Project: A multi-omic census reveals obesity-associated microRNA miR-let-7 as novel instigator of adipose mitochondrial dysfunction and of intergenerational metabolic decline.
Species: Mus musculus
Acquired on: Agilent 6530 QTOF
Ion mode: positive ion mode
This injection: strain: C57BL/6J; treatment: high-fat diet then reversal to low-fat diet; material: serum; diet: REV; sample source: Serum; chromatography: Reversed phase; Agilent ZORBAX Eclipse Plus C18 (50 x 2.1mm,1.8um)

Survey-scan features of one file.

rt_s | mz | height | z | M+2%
243 | 459.454 | 2.4e3 | 2 | -
243 | 459.703 | 2.0e3 | - | -
243 | 463.197 | 1.3e3 | - | -
243 | 919.397 | 9.2e2 | 2 | -
243 | 928.885 | 8.5e2 | 2 | -
244 | 195.077 | 1.2e3 | - | -
244 | 936.869 | 1.0e3 | - | -
244 | 230.060 | 2.0e3 | - | -
244 | 445.257 | 2.0e3 | - | -
244 | 349.149 | 1.3e3 | - | -
244 | 889.507 | 1.2e3 | - | -
244 | 847.363 | 1.1e3 | - | -
244 | 195.120 | 7.8e2 | - | -
244 | 42.035 | 7.6e2 | - | -
244 | 367.757 | 6.8e2 | - | -
244 | 202.067 | 1.6e3 | - | -
244 | 231.169 | 1.2e3 | - | -
244 | 561.231 | 7.4e2 | - | -
245 | 613.263 | 1.6e3 | 1 | -
245 | 385.220 | 1.5e3 | - | -
245 | 859.384 | 1.2e3 | 1 | -
245 | 276.116 | 8.3e2 | - | -
245 | 341.044 | 3.7e3 | - | -
245 | 421.173 | 2.6e3 | - | -
245 | 183.101 | 1.3e3 | - | -
245 | 360.162 | 1.2e3 | - | -
245 | 345.212 | 8.1e2 | - | -
245 | 645.792 | 8.1e2 | 2 | -
245 | 147.074 | 7.8e2 | - | -
245 | 166.087 | 7.3e2 | - | -
245 | 416.214 | 2.2e3 | - | -
245 | 991.368 | 1.2e3 | - | -
245 | 359.126 | 9.4e2 | - | -
246 | 143.106 | 2.7e3 | - | -
246 | 460.275 | 1.4e3 | - | -
246 | 927.268 | 1.0e3 | 2 | -
246 | 68.994 | 8.8e2 | - | -
246 | 566.902 | 3.7e3 | 3 | -
246 | 908.296 | 3.6e3 | 2 | -
246 | 601.206 | 3.2e3 | 3 | -
246 | 911.307 | 2.1e3 | 1 | 38
246 | 478.280 | 1.2e3 | - | -
246 | 610.858 | 1.1e3 | - | -
246 | 641.283 | 1.1e3 | - | -
246 | 915.778 | 1.1e3 | - | -
246 | 897.829 | 9.2e2 | - | -
246 | 360.216 | 8.7e2 | - | -
246 | 605.865 | 2.3e3 | 3 | -
246 | 278.010 | 1.0e3 | - | -
246 | 919.292 | 8.6e2 | 2 | -
246 | 928.263 | 7.7e2 | 2 | -
246 | 602.207 | 7.0e2 | - | -
247 | 533.175 | 3.9e3 | - | -
247 | 177.112 | 1.2e3 | - | -
247 | 539.185 | 3.8e3 | - | -
247 | 512.247 | 3.5e3 | - | -
247 | 133.086 | 1.9e3 | - | -
247 | 111.044 | 1.2e3 | - | -
247 | 230.102 | 1.1e3 | - | -
247 | 738.771 | 8.8e2 | 2 | -
247 | 303.206 | 7.8e2 | - | -
247 | 796.286 | 7.5e2 | - | -
247 | 588.330 | 6.6e2 | - | -
247 | 952.486 | 2.5e3 | 1 | -
247 | 89.061 | 1.2e3 | - | -
247 | 854.303 | 1.2e3 | 2 | -
247 | 248.113 | 9.4e2 | - | -
247 | 328.232 | 9.2e2 | - | -
248 | 244.081 | 2.0e3 | - | -
248 | 161.064 | 1.3e3 | - | -
248 | 678.787 | 9.1e2 | 2 | -
248 | 365.178 | 8.2e2 | - | -
248 | 196.098 | 4.0e3 | - | -
248 | 222.101 | 1.7e3 | - | -
248 | 150.093 | 8.5e2 | - | -
248 | 360.222 | 8.2e2 | - | -
248 | 666.306 | 8.1e2 | - | -
248 | 139.965 | 7.2e2 | - | -
248 | 218.080 | 3.4e3 | - | -
248 | 273.096 | 2.3e3 | - | -
248 | 158.099 | 2.0e3 | - | -
248 | 514.284 | 1.8e3 | - | -
248 | 178.085 | 1.2e3 | - | -
248 | 419.317 | 1.0e3 | - | -
248 | 206.145 | 9.8e2 | - | -
249 | 190.051 | 3.5e3 | - | -
249 | 110.010 | 1.2e3 | - | -
249 | 90.009 | 8.8e2 | - | -
249 | 186.110 | 2.3e3 | - | -
249 | 943.991 | 1.1e3 | - | -
249 | 357.094 | 1.0e3 | - | -
249 | 531.183 | 9.8e2 | - | -
249 | 172.957 | 9.7e2 | - | -
249 | 621.276 | 8.1e2 | 2 | -
249 | 279.143 | 7.7e2 | - | -
249 | 420.741 | 7.7e2 | - | -
249 | 159.968 | 6.9e2 | - | -
249 | 457.775 | 6.9e2 | - | -
249 | 509.200 | 2.0e3 | - | -
249 | 659.245 | 2.0e3 | - | -
249 | 531.189 | 1.2e3 | - | -
249 | 147.075 | 8.8e2 | - | -
250 | 284.173 | 4.0e3 | - | -
250 | 267.145 | 2.9e3 | - | -
250 | 103.039 | 1.9e3 | - | -
250 | 178.120 | 1.0e3 | - | -
250 | 559.691 | 2.3e3 | - | -
250 | 932.148 | 9.7e2 | - | -
250 | 390.180 | 9.3e2 | - | -
250 | 559.492 | 4.1e3 | - | -
250 | 698.862 | 3.0e3 | 2 | -
250 | 559.095 | 3.0e3 | - | -
250 | 466.247 | 2.6e3 | 3 | -
250 | 466.077 | 2.3e3 | 3 | -
250 | 698.611 | 2.1e3 | 2 | -
250 | 465.189 | 2.0e3 | - | -
250 | 179.991 | 1.8e3 | - | -
250 | 460.240 | 1.7e3 | - | -
250 | 223.115 | 1.6e3 | - | -
250 | 699.359 | 1.2e3 | - | -
250 | 154.969 | 1.0e3 | - | -
250 | 206.152 | 7.9e2 | - | -
251 | 140.069 | 2.4e3 | - | -
251 | 698.618 | 1.5e3 | - | -
251 | 127.039 | 1.3e3 | - | -
251 | 262.147 | 1.2e3 | - | -
251 | 931.492 | 1.2e3 | - | -
251 | 116.977 | 1.1e3 | - | -
251 | 102.127 | 9.8e2 | - | -
251 | 434.200 | 3.0e3 | 1 | -
251 | 412.218 | 2.3e3 | - | -
251 | 226.165 | 2.2e3 | - | -
251 | 429.241 | 2.1e3 | - | -
251 | 83.051 | 1.3e3 | - | -
251 | 227.172 | 9.4e2 | - | -
251 | 583.211 | 4.2e3 | 1 | -
251 | 158.082 | 3.1e3 | - | -
251 | 160.097 | 1.3e3 | - | -
251 | 81.938 | 1.3e3 | - | -
252 | 113.060 | 1.8e3 | - | -
252 | 276.126 | 2.9e3 | 1 | -
252 | 333.116 | 1.5e3 | - | -
252 | 225.113 | 1.5e3 | - | -
252 | 404.250 | 1.2e3 | - | -
252 | 223.990 | 1.1e3 | - | -
252 | 136.052 | 1.1e3 | - | -
252 | 166.087 | 9.9e2 | - | -
252 | 944.000 | 8.1e2 | - | -
252 | 103.044 | 7.3e2 | - | -
252 | 197.999 | 6.7e2 | - | -
252 | 159.967 | 6.6e2 | - | -
253 | 310.979 | 2.2e3 | - | -
253 | 249.156 | 1.5e3 | - | -
253 | 316.223 | 1.3e3 | - | -
253 | 178.123 | 1.3e3 | - | -
253 | 145.045 | 1.2e3 | - | -
253 | 144.984 | 7.9e2 | - | -
253 | 114.065 | 2.3e3 | - | -
253 | 472.779 | 1.2e3 | - | -
253 | 201.122 | 2.2e3 | - | -
253 | 363.166 | 2.0e3 | - | -
253 | 144.067 | 1.5e3 | - | -
253 | 367.156 | 1.3e3 | - | -
253 | 179.989 | 1.2e3 | - | -
253 | 173.128 | 9.5e2 | - | -
253 | 136.060 | 9.1e2 | - | -
253 | 89.061 | 9.0e2 | - | -
253 | 347.232 | 8.1e2 | - | -
253 | 181.077 | 7.3e2 | - | -
254 | 114.089 | 4.2e3 | 1 | -
254 | 284.112 | 3.6e3 | - | -
254 | 245.100 | 2.9e3 | - | -
254 | 201.124 | 2.4e3 | - | -
254 | 331.168 | 1.4e3 | - | -
254 | 133.087 | 1.4e3 | - | -
254 | 601.943 | 7.8e2 | - | -
254 | 575.207 | 3.3e3 | 1 | -
254 | 340.185 | 3.3e3 | - | -
254 | 553.228 | 1.8e3 | - | -
254 | 240.142 | 1.6e3 | - | -
254 | 263.139 | 1.2e3 | - | -
254 | 437.205 | 1.1e3 | - | -
254 | 224.125 | 1.1e3 | - | -
254 | 332.210 | 9.9e2 | - | -
254 | 356.159 | 8.1e2 | - | -
254 | 177.109 | 7.6e2 | - | -
254 | 847.832 | 2.9e3 | 2 | -
254 | 555.569 | 2.3e3 | 3 | -
254 | 424.418 | 2.2e3 | 2 | -
254 | 560.234 | 1.7e3 | 3 | -
254 | 420.424 | 1.5e3 | - | -
254 | 719.339 | 1.3e3 | - | -
254 | 973.438 | 7.9e2 | - | -
254 | 565.224 | 7.7e2 | - | -
254 | 950.451 | 7.5e2 | - | -
254 | 918.854 | 6.7e2 | - | -
255 | 833.348 | 3.8e3 | - | -
255 | 565.555 | 3.7e3 | 3 | -
255 | 847.824 | 2.9e3 | 2 | -
255 | 662.307 | 2.7e3 | 2 | -
255 | 839.836 | 2.5e3 | 2 | -
255 | 424.667 | 2.1e3 | - | -
255 | 416.927 | 1.2e3 | 2 | -
255 | 417.182 | 9.4e2 | - | -
255 | 880.444 | 9.3e2 | - | -
255 | 420.676 | 9.3e2 | - | -
255 | 810.907 | 8.3e2 | - | -
255 | 554.905 | 7.6e2 | 3 | -
255 | 842.849 | 7.6e2 | 1 | -
255 | 718.321 | 1.5e3 | - | -
255 | 156.102 | 1.1e3 | - | -
255 | 504.260 | 9.8e2 | - | -
255 | 847.330 | 9.1e2 | - | -
255 | 837.238 | 8.7e2 | 2 | -
255 | 440.729 | 7.7e2 | - | -
255 | 835.740 | 7.2e2 | - | -
255 | 842.832 | 6.6e2 | - | -
255 | 748.398 | 3.5e3 | 2 | -
255 | 621.229 | 2.0e3 | - | -
255 | 598.718 | 1.4e3 | - | -
255 | 825.260 | 1.3e3 | - | -
255 | 529.161 | 9.8e2 | - | -
255 | 509.223 | 9.0e2 | - | -
256 | 598.922 | 2.5e3 | - | -
256 | 748.153 | 2.3e3 | 2 | -
256 | 740.361 | 2.2e3 | 2 | -
256 | 486.586 | 1.8e3 | - | -
256 | 924.013 | 1.1e3 | - | -
256 | 381.140 | 1.0e3 | - | -
256 | 245.184 | 7.4e2 | - | -
256 | 547.307 | 3.9e3 | - | -
256 | 830.244 | 3.8e3 | 2 | -
256 | 599.121 | 1.9e3 | - | -
256 | 997.526 | 1.7e3 | 3 | -
256 | 377.142 | 1.4e3 | - | -
256 | 372.190 | 1.3e3 | - | -
256 | 997.203 | 1.0e3 | 3 | -
256 | 473.269 | 9.9e2 | - | -
256 | 456.242 | 8.2e2 | - | -
256 | 833.756 | 1.5e3 | - | -
256 | 76.040 | 1.2e3 | - | -
256 | 849.219 | 8.9e2 | 2 | -
256 | 262.166 | 1.9e3 | - | -
256 | 736.276 | 1.2e3 | - | -
256 | 550.325 | 1.2e3 | - | -
256 | 841.234 | 1.1e3 | 1 | -
256 | 195.124 | 7.3e2 | - | -
257 | 347.133 | 3.6e3 | - | -
257 | 312.167 | 2.2e3 | - | -
257 | 685.850 | 1.5e3 | 2 | -
257 | 329.200 | 1.1e3 | - | -
257 | 504.244 | 1.1e3 | - | -
257 | 781.329 | 8.5e2 | - | -
257 | 838.444 | 4.2e3 | 1 | -
257 | 619.235 | 2.5e3 | 1 | -
257 | 597.254 | 1.4e3 | - | -
257 | 620.741 | 1.1e3 | 1 | -
257 | 614.284 | 6.7e2 | - | -
257 | 144.080 | 3.8e3 | - | -
257 | 800.083 | 1.0e3 | 3 | -
257 | 860.424 | 7.8e2 | - | -
257 | 801.079 | 7.2e2 | - | -
258 | 118.086 | 3.9e3 | - | -
258 | 90.508 | 1.1e3 | - | -
258 | 652.795 | 2.6e3 | 2 | -
258 | 373.241 | 1.3e3 | - | -
258 | 239.143 | 6.9e2 | - | -
258 | 372.224 | 2.7e3 | - | -
258 | 114.079 | 2.4e3 | - | -
258 | 671.266 | 8.4e2 | - | -
259 | 665.253 | 1.9e3 | - | -
259 | 336.138 | 1.0e3 | - | -
259 | 257.101 | 9.7e2 | - | -
259 | 223.992 | 7.7e2 | - | -
259 | 447.189 | 7.3e2 | - | -
259 | 669.354 | 1.3e3 | - | -
259 | 802.229 | 1.1e3 | - | -
259 | 219.042 | 2.6e3 | - | -
259 | 668.857 | 2.3e3 | 3 | -
259 | 802.427 | 1.9e3 | - | -
259 | 802.826 | 1.6e3 | - | -
259 | 1003.033 | 1.5e3 | - | -
259 | 179.126 | 1.2e3 | - | -
259 | 154.967 | 1.2e3 | - | -
259 | 254.165 | 8.3e2 | - | -
259 | 201.111 | 6.9e2 | - | -
260 | 1002.779 | 1.1e3 | - | -
260 | 517.294 | 1.1e3 | - | -
260 | 100.157 | 9.4e2 | - | -
260 | 710.578 | 9.0e2 | - | -
260 | 888.226 | 7.1e2 | - | -
260 | 143.037 | 4.2e3 | - | -
260 | 453.233 | 2.8e3 | - | -
260 | 802.624 | 2.0e3 | - | -
260 | 803.027 | 1.2e3 | - | -
260 | 243.119 | 8.3e2 | - | -
260 | 190.110 | 9.7e2 | - | -
260 | 375.150 | 8.1e2 | - | -
260 | 90.010 | 7.8e2 | - | -
260 | 647.344 | 7.6e2 | - | -
260 | 663.264 | 6.9e2 | - | -
261 | 132.097 | 1.3e3 | - | -
261 | 445.144 | 7.2e2 | - | -
261 | 276.064 | 4.3e3 | - | -
261 | 179.990 | 1.5e3 | - | -
261 | 765.378 | 1.3e3 | - | -
261 | 363.155 | 9.8e2 | - | -
261 | 274.193 | 9.5e2 | - | -
261 | 154.970 | 9.4e2 | - | -
261 | 348.155 | 8.4e2 | - | -
261 | 344.680 | 3.2e3 | - | -
261 | 358.148 | 2.8e3 | - | -
261 | 158.962 | 1.6e3 | - | -
261 | 145.048 | 1.1e3 | - | -
261 | 110.011 | 9.7e2 | - | -
261 | 808.934 | 8.3e2 | - | -
261 | 84.960 | 6.9e2 | - | -
262 | 401.276 | 3.3e3 | - | -
262 | 192.102 | 1.3e3 | - | -
262 | 172.958 | 1.2e3 | - | -
262 | 117.092 | 1.1e3 | - | -
262 | 276.178 | 1.1e3 | - | -
262 | 103.039 | 9.9e2 | - | -
262 | 116.977 | 9.1e2 | - | -
262 | 377.177 | 4.3e3 | 1 | -
262 | 744.148 | 1.6e3 | - | -
262 | 125.060 | 1.4e3 | - | -
262 | 744.388 | 1.4e3 | - | -
262 | 98.986 | 9.2e2 | - | -
262 | 223.990 | 9.1e2 | - | -
262 | 109.076 | 8.3e2 | - | -
262 | 178.121 | 9.3e2 | - | -
262 | 882.422 | 7.6e2 | - | -
263 | 453.212 | 2.8e3 | - | -
263 | 391.157 | 2.6e3 | - | -
263 | 188.070 | 1.9e3 | - | -
263 | 278.141 | 1.3e3 | - | -
263 | 345.989 | 1.3e3 | - | -
263 | 581.283 | 1.0e3 | 2 | -
263 | 775.373 | 9.3e2 | - | -
263 | 284.170 | 2.7e3 | - | -
263 | 385.761 | 2.0e3 | - | -
263 | 257.100 | 2.0e3 | - | -
263 | 76.040 | 2.0e3 | - | -
263 | 226.141 | 1.3e3 | - | -
263 | 356.192 | 3.9e3 | 1 | -
263 | 349.991 | 7.2e2 | - | -
263 | 183.097 | 6.6e2 | - | -
264 | 114.128 | 3.4e3 | - | -
264 | 105.035 | 2.0e3 | - | -
264 | 377.161 | 1.8e3 | - | -
264 | 134.060 | 1.7e3 | - | -
264 | 77.039 | 1.1e3 | - | -
264 | 238.110 | 8.5e2 | - | -
264 | 715.354 | 1.3e3 | - | -
264 | 257.981 | 1.2e3 | - | -
264 | 308.964 | 1.2e3 | - | -
264 | 303.103 | 1.1e3 | - | -
264 | 362.241 | 7.6e2 | - | -
264 | 121.140 | 3.0e3 | - | -
264 | 737.334 | 2.3e3 | 1 | -
264 | 536.278 | 1.4e3 | - | -
264 | 340.258 | 7.9e2 | - | -
264 | 388.148 | 7.4e2 | - | -
265 | 535.939 | 3.0e3 | - | -
265 | 732.377 | 2.7e3 | 1 | 17
265 | 814.400 | 1.5e3 | 2 | -
265 | 334.224 | 1.5e3 | - | -
265 | 429.233 | 3.2e3 | - | -
265 | 626.298 | 9.6e2 | 2 | -
265 | 98.983 | 7.7e2 | - | -
265 | 479.688 | 7.0e2 | - | -
265 | 467.191 | 3.1e3 | - | -
265 | 154.968 | 1.3e3 | - | -
265 | 267.043 | 1.2e3 | - | -
265 | 512.579 | 9.7e2 | 3 | -
265 | 291.076 | 9.5e2 | - | -
265 | 226.014 | 8.0e2 | - | -
265 | 90.509 | 7.9e2 | - | -
266 | 331.141 | 9.6e2 | - | -
266 | 145.043 | 8.7e2 | - | -
266 | 263.174 | 8.6e2 | - | -
266 | 223.091 | 8.3e2 | - | -
266 | 319.173 | 3.7e3 | - | -
266 | 167.032 | 2.9e3 | - | -
266 | 297.189 | 1.5e3 | - | -
266 | 213.111 | 1.3e3 | - | -
266 | 320.181 | 8.5e2 | - | -
266 | 421.204 | 2.7e3 | - | -
266 | 459.280 | 1.6e3 | - | -
266 | 670.392 | 1.2e3 | - | -
266 | 723.359 | 1.1e3 | 3 | -
266 | 195.994 | 9.3e2 | - | -
266 | 130.049 | 7.4e2 | - | -
267 | 402.223 | 1.2e3 | - | -
267 | 465.198 | 8.9e2 | - | -
267 | 759.381 | 7.1e2 | - | -
267 | 117.091 | 2.8e3 | - | -
267 | 389.213 | 1.8e3 | - | -
267 | 776.402 | 1.2e3 | - | -
